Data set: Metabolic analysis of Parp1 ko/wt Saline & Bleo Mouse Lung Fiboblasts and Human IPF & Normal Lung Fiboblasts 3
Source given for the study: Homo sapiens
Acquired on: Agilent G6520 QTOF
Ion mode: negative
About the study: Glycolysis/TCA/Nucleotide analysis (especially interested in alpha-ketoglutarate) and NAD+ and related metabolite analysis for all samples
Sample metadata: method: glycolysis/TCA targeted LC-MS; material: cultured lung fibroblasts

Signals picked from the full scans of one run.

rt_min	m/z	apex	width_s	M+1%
16.31	284.266	1.2e3	109	-
16.37	261.056	1.6e3	59	-
16.39	306.075	4.4e3	22	-
16.41	258.920	2.4e3	94	-
16.44	959.988	2.3e3	16	-
16.47	194.905	3.6e3	54	-
16.51	249.035	2.0e3	21	-
16.54	312.907	1.9e3	33	-
16.54	227.200	1.2e3	42	-
16.57	336.898	1.5e3	75	-
16.57	272.882	1.5e3	54	-
16.57	136.891	1.3e3	45	-
16.59	247.042	4.3e3	9	-
16.62	217.002	3.6e3	258	-
16.65	171.137	1.1e3	29	-
16.67	234.921	1.3e3	38	-
16.67	209.934	1.2e3	26	-
16.70	330.917	1.5e3	82	-
16.75	959.979	1.6e3	8	-
16.75	309.099	1.3e3	15	-
16.87	173.006	3.1e3	23	-
16.92	73.029	2.0e3	12	-
16.92	115.075	1.4e3	32	-
16.95	117.018	1.5e4	12	8
16.95	572.078	3.1e3	14	18
16.97	133.013	7.7e4	13	6
16.99	115.003	1.7e4	13	-
16.99	275.019	3.2e3	9	-
16.99	241.216	1.2e3	56	-
16.99	308.993	1.2e3	6	-
17.00	71.014	3.5e3	14	-
17.00	235.991	2.3e3	17	-
17.00	386.972	1.2e3	5	-
17.04	236.987	9.3e3	18	14
17.04	313.968	1.3e3	14	-
17.05	542.067	8.4e3	13	22
17.05	314.964	5.1e3	18	-
17.07	384.966	2.5e3	10	-
17.07	363.031	2.3e3	6	-
17.07	696.140	2.2e3	13	-
17.09	285.099	1.3e3	46	-
17.10	229.011	2.7e4	12	7
17.10	459.029	6.2e3	7	13
17.10	495.058	3.5e3	9	-
17.10	286.967	1.1e3	12	-
17.12	96.968	8.3e3	15	-
17.12	306.989	3.4e3	11	-
17.12	138.979	3.3e3	11	-
17.12	270.966	2.5e3	8	-
17.14	207.013	4.9e3	12	-
17.14	489.039	4.0e3	8	16
17.14	264.039	1.8e3	13	-
17.14	316.978	1.7e3	18	-
17.14	343.018	1.2e3	12	-
17.15	265.041	2.9e4	14	-
17.15	519.048	4.4e3	13	-
17.15	290.035	2.8e3	13	-
17.15	264.041	1.7e3	9	-
17.15	337.000	1.6e3	14	-
17.17	579.069	1.4e3	7	-
17.17	531.090	1.4e3	11	-
17.18	326.978	7.7e3	9	7
17.18	363.009	4.2e3	9	-
17.18	525.070	3.9e3	12	-
17.18	698.121	3.4e3	16	-
17.18	555.080	2.3e3	10	-
17.20	259.021	4.5e4	15	7
17.20	289.032	3.1e4	15	-
17.20	386.998	3.8e3	10	-
17.20	549.059	3.8e3	12	-
17.20	310.988	2.4e3	9	-
17.22	356.988	5.8e3	10	-
17.22	198.999	2.2e3	17	-
17.22	388.969	1.7e3	8	-
17.23	174.939	2.9e3	6	-
17.23	699.124	1.3e3	12	-
17.23	367.007	1.3e3	7	-
17.30	784.148	7.6e4	14	33
17.30	391.569	7.2e3	14	37
17.30	787.155	1.4e3	18	19
17.32	807.124	1.8e3	7	-
17.32	255.089	1.7e3	10	-
17.33	134.046	1.4e3	13	-
17.35	786.152	6.5e3	15	-
17.35	288.949	5.7e3	14	-
17.35	252.914	4.7e3	14	-
17.35	331.553	3.5e3	13	25
17.35	529.058	1.8e3	8	-
17.35	287.954	1.6e3	14	-
17.35	667.126	1.3e3	11	-
17.37	686.097	4.4e3	12	27
17.37	366.927	1.6e3	6	-
17.37	455.095	1.4e3	12	-
17.37	198.955	1.3e3	7	-
17.38	664.115	9.1e4	13	25
17.38	1176.235	1.7e3	6	42
17.38	691.974	1.7e3	74	-
17.38	968.000	1.3e3	50	-
17.40	782.130	1.8e3	13	45
17.40	314.964	1.5e3	13	-
17.40	984.001	1.2e3	40	-
17.43	198.952	1.2e3	6	-
17.47	384.966	1.4e3	12	-
17.50	346.055	7.1e3	12	16
17.50	984.009	1.2e3	8	-
17.53	121.029	2.1e3	16	-
17.53	249.036	1.8e3	6	-
17.55	165.018	1.3e3	11	-
17.60	241.216	1.3e3	55	-
17.65	249.032	1.7e3	10	-
17.68	112.936	1.5e3	13	-
17.81	285.099	1.3e3	135	-
17.90	174.950	2.9e3	23	-
17.91	249.035	2.1e3	23	-
17.93	234.918	1.6e3	26	-
18.00	336.897	1.8e3	91	-
18.03	233.922	1.2e3	13	-
18.13	312.908	2.0e3	13	-
18.13	136.935	1.4e3	102	-
18.15	232.924	5.9e3	88	-
18.20	194.905	1.3e4	25	-
18.21	272.882	4.4e3	22	-
18.23	195.905	2.2e3	26	-
18.23	176.894	1.9e3	17	-
18.23	196.904	1.5e3	16	-
18.23	135.894	1.2e3	11	-
18.25	134.894	1.0e4	16	-
18.25	273.881	1.3e3	11	-
18.26	116.928	1.9e3	12	-
18.26	136.932	1.7e3	10	-
18.28	136.891	3.5e3	18	-
18.33	959.982	1.7e3	70	-
18.43	157.123	1.5e3	23	-
18.43	176.894	1.4e3	10	-
18.43	518.005	1.2e3	15	43
18.44	362.049	7.7e4	14	14
18.44	725.106	2.9e3	10	28
18.44	420.006	1.8e3	15	-
18.46	261.058	1.9e3	96	-
18.46	384.030	1.8e3	12	-
18.48	440.027	2.6e3	13	29
18.53	173.957	1.7e3	75	-
18.59	174.954	1.4e3	29	-
18.64	286.911	3.7e3	87	-
18.64	157.121	1.5e3	20	-
18.73	312.905	1.9e3	89	-
18.73	115.076	1.1e3	22	-
18.76	233.924	1.3e3	22	-
18.78	330.917	1.6e3	89	-
18.78	487.284	1.5e3	116	-
18.78	344.075	1.3e3	18	-
18.78	209.934	1.3e3	26	-
18.79	208.934	8.1e3	93	-
18.79	288.910	2.1e3	30	-
18.83	258.921	3.2e3	20	25
18.84	343.071	6.4e3	17	-
18.84	210.931	3.9e3	94	15
18.86	234.921	1.2e3	29	-
18.86	284.267	1.2e3	11	-
18.89	154.946	4.8e3	137	-
18.89	780.020	1.2e3	11	-
18.91	261.055	1.7e3	9	-
18.93	249.035	1.8e3	50	-
18.94	517.035	2.8e3	17	41
18.94	133.011	1.7e3	13	-
18.94	174.955	1.3e3	23	-
19.01	275.016	6.0e4	11	7
19.01	316.971	2.6e3	8	-
19.01	296.998	2.2e3	17	-
19.01	551.040	2.1e3	9	-
19.04	296.994	2.4e3	13	-
19.04	303.012	1.3e3	12	-
19.12	294.993	1.1e4	15	15
19.12	372.970	5.0e3	16	17
19.14	293.996	3.0e3	15	-
19.14	147.029	2.8e3	18	-
19.14	85.029	1.7e3	15	-
19.14	371.972	1.3e3	14	-
19.16	173.008	1.8e4	17	-
19.16	362.050	1.3e3	15	-
19.16	214.995	1.2e3	12	-
19.17	191.019	1.7e5	18	6
19.17	129.019	5.5e3	17	-
19.17	117.018	4.9e3	18	-
19.17	154.997	3.9e3	18	11
19.19	111.008	3.7e3	20	-
19.19	764.048	3.5e3	15	33
19.19	256.235	1.6e3	123	-
19.19	784.147	1.5e3	32	49
19.21	742.066	7.0e4	14	27
19.21	192.022	1.1e4	19	-
19.21	309.505	5.5e3	14	21
19.21	174.011	1.5e3	17	-
19.22	620.018	1.9e4	13	19
19.24	391.031	6.1e3	11	18
19.26	390.033	1.6e3	11	-
19.26	310.011	1.5e3	9	-
19.26	431.108	1.2e3	11	-
19.27	300.015	2.0e3	16	-
19.27	179.028	1.9e3	15	-
19.27	397.051	1.9e3	10	-
19.27	377.993	1.4e3	24	-
19.29	301.012	6.1e3	28	10
19.29	378.989	5.0e3	28	23
19.29	134.037	2.4e3	17	-
19.29	431.112	1.3e3	17	-
19.31	197.039	9.1e4	16	-
19.31	928.059	3.4e3	11	-
19.31	196.036	2.4e3	16	-
19.32	116.025	1.1e4	16	-
19.32	417.096	2.9e3	16	-
19.36	377.010	2.7e3	11	-
19.36	199.043	1.8e3	16	-
19.36	929.060	1.4e3	11	38
19.37	383.031	3.8e3	10	-
19.37	385.000	1.5e3	9	-
19.37	186.988	1.4e3	10	-
19.39	157.122	1.7e3	61	-
19.41	96.969	2.0e3	14	-
19.41	392.959	1.5e3	11	-
19.41	166.975	1.2e3	12	-
19.42	184.985	7.8e4	13	4
19.42	370.977	3.2e4	10	9
19.42	206.967	3.7e3	16	-
19.42	472.900	1.5e3	10	21
19.42	207.008	1.2e3	5	-
19.44	394.922	1.1e4	9	12
19.44	262.960	2.8e3	9	-
19.46	226.941	1.3e4	12	-
19.46	262.962	2.8e3	12	-
19.46	288.958	2.4e3	13	-
19.46	284.912	1.3e3	11	-
19.47	366.936	2.7e3	12	17
19.47	196.975	1.1e3	11	-
19.49	340.950	2.7e3	7	-
19.49	444.911	1.3e3	13	-
19.52	304.920	1.4e3	12	-
19.54	417.093	1.8e3	13	-
19.57	261.057	1.6e3	34	-
19.64	210.931	2.7e3	35	-
19.64	249.035	1.2e3	36	-
19.67	959.984	2.1e3	48	-
19.67	234.921	1.3e3	6	-
19.67	176.044	1.2e3	45	-
19.74	323.930	1.3e3	17	-
19.75	400.905	2.4e3	18	-
19.75	246.948	1.4e3	6	-
19.77	166.974	1.5e4	13	-
19.77	78.959	6.0e3	14	-
19.77	148.964	4.8e3	16	-
19.77	156.937	4.7e3	16	-
19.77	394.924	1.3e3	7	-
19.79	226.941	7.4e3	15	-
19.79	334.956	4.6e3	9	14
19.80	244.952	1.2e4	14	15
19.80	322.928	6.7e3	21	-
19.80	234.916	1.5e3	12	-
19.82	167.978	1.3e3	12	-
19.89	174.952	2.1e3	48	-
19.89	234.913	1.7e3	8	-
19.94	301.012	1.6e3	33	-
19.97	378.987	1.5e3	17	-
19.99	448.002	2.4e3	12	-
19.99	372.972	1.8e3	7	-
20.00	426.020	8.6e4	14	13
20.00	440.038	2.6e3	13	-
20.02	441.039	1.0e4	13	-
20.02	503.997	4.6e3	10	24
20.02	984.005	1.3e3	77	-
20.04	581.970	1.9e3	9	-
20.04	853.049	1.4e3	10	34
20.05	285.097	1.3e3	24	-
20.10	136.890	1.5e3	27	-
20.12	234.920	1.2e3	39	-
20.17	1176.234	1.4e3	16	50
20.25	233.924	1.2e3	28	-
20.27	288.908	1.6e3	37	-
20.30	249.033	2.0e3	9	-
20.35	136.935	1.7e3	56	-
20.40	286.911	3.0e3	42	-
20.42	285.102	1.2e3	9	-
20.48	174.955	1.9e3	55	-
20.48	261.057	1.7e3	31	-
20.50	173.959	1.4e3	11	-
20.53	398.954	1.1e3	15	-
20.55	338.987	2.4e4	14	8
20.57	360.969	1.3e3	9	-
20.58	288.912	1.2e3	10	-
20.60	294.993	1.2e3	31	-
20.62	261.056	1.4e3	8	-
20.70	116.970	1.2e3	8	-
20.72	959.987	2.1e3	21	-
20.72	984.001	1.2e3	54	-
20.76	414.543	1.6e3	15	-
20.76	728.149	1.4e3	14	30
20.78	134.047	2.3e3	10	-
20.78	382.551	1.4e3	15	-
20.78	226.942	1.2e3	14	-
20.80	808.117	9.0e4	13	29
20.80	403.554	6.5e4	14	31
20.80	433.537	4.0e3	12	45
20.80	830.096	3.2e3	15	-
20.80	388.544	2.7e3	14	33
20.81	832.065	3.6e3	12	38
20.81	134.046	2.7e3	15	-
20.81	511.514	2.3e3	10	-
20.81	472.526	1.6e3	11	48
20.83	850.077	2.6e3	13	43
20.83	910.036	1.4e3	9	39
20.85	776.107	1.7e4	14	31
20.85	760.077	1.2e3	16	42
20.86	387.549	1.6e4	13	29
20.86	442.015	1.3e4	13	15
20.86	380.542	1.6e3	15	-
20.86	798.088	1.3e3	13	-
20.96	194.905	3.8e3	149	20
20.98	157.122	1.5e3	213	-
21.05	288.912	1.2e3	21	-
21.06	136.936	1.3e3	7	-
21.10	766.101	4.3e3	18	30
21.10	382.547	3.6e3	20	32
21.13	371.537	1.1e4	14	10
21.15	744.081	1.4e4	27	28
21.18	372.038	3.3e3	15	-
21.20	285.096	1.3e3	10	-
21.20	338.993	1.3e3	12	-
21.21	174.953	1.8e3	14	-
21.21	197.040	1.6e3	84	-
21.26	338.989	1.1e3	32	-
21.33	184.985	1.4e3	65	-
21.33	285.101	1.2e3	27	32
21.34	487.284	1.6e3	48	-
21.38	336.900	1.5e3	7	-
21.46	330.917	1.9e3	51	34
21.49	312.906	2.0e3	45	-
21.51	285.097	1.3e3	20	-
21.54	210.931	4.6e3	195	-
21.61	286.911	3.3e3	67	-
21.61	807.989	1.5e3	67	-
21.61	256.236	1.2e3	116	-
21.63	857.973	1.2e3	169	-
21.74	249.037	2.0e3	79	-
21.76	234.923	1.2e3	17	-
21.78	193.053	1.2e3	52	-
21.86	330.917	2.1e3	132	-
21.91	959.985	2.3e3	12	-
21.91	1042.040	1.5e3	118	-
21.91	1176.239	1.2e3	15	-
21.96	312.906	2.1e3	92	-
21.96	176.045	1.2e3	7	-
21.99	261.057	1.9e3	128	-
22.02	336.897	2.2e3	222	-
22.02	234.917	1.2e3	11	-
22.07	959.978	1.3e3	24	-
22.09	565.952	1.3e3	12	-
22.11	285.099	1.5e3	35	-
22.12	505.986	4.8e4	13	14
22.14	426.020	9.7e3	15	15
22.14	527.968	1.8e3	14	-
22.14	547.944	1.6e3	11	-
22.16	516.020	2.3e3	14	-
22.16	257.924	1.1e3	98	-
22.19	606.000	1.3e3	11	-
22.21	174.954	2.0e3	32	-
22.21	372.969	1.3e3	23	-
22.24	249.035	1.9e3	14	-
22.39	209.933	1.2e3	22	-
22.46	959.992	1.9e3	11	-
22.46	983.999	1.4e3	23	-
22.47	258.920	3.6e3	275	-
22.49	285.097	1.3e3	38	-
22.55	208.934	9.4e3	439	-
22.57	193.055	1.2e3	22	-
22.59	233.924	1.3e3	45	-
22.59	234.923	1.1e3	12	-
22.60	780.026	1.6e3	244	-
22.60	1031.014	1.5e3	167	-
22.64	288.909	1.8e3	65	-
22.80	197.038	1.1e3	14	-
22.92	581.949	1.8e3	15	25
22.94	442.015	8.7e3	14	14
22.95	521.981	3.5e4	14	14
22.95	543.961	1.5e3	15	-
22.99	176.044	1.3e3	75	-
23.02	234.920	1.2e3	35	-
23.04	272.883	1.4e3	76	-
23.18	959.980	1.6e3	65	-
23.47	128.034	1.3e3	212	-
23.55	156.944	1.1e3	70	-
23.58	288.908	1.6e3	48	-
23.83	234.921	1.2e3	67	-
23.86	193.054	1.2e3	29	-
24.00	233.924	1.2e3	65	-
24.01	261.057	1.9e3	67	-
24.05	330.914	1.6e3	7	-
24.05	984.002	1.2e3	40	-
24.15	209.933	1.4e3	136	-
24.21	330.918	1.6e3	28	-
24.31	312.906	1.6e3	89	-
24.36	197.040	1.2e3	43	-
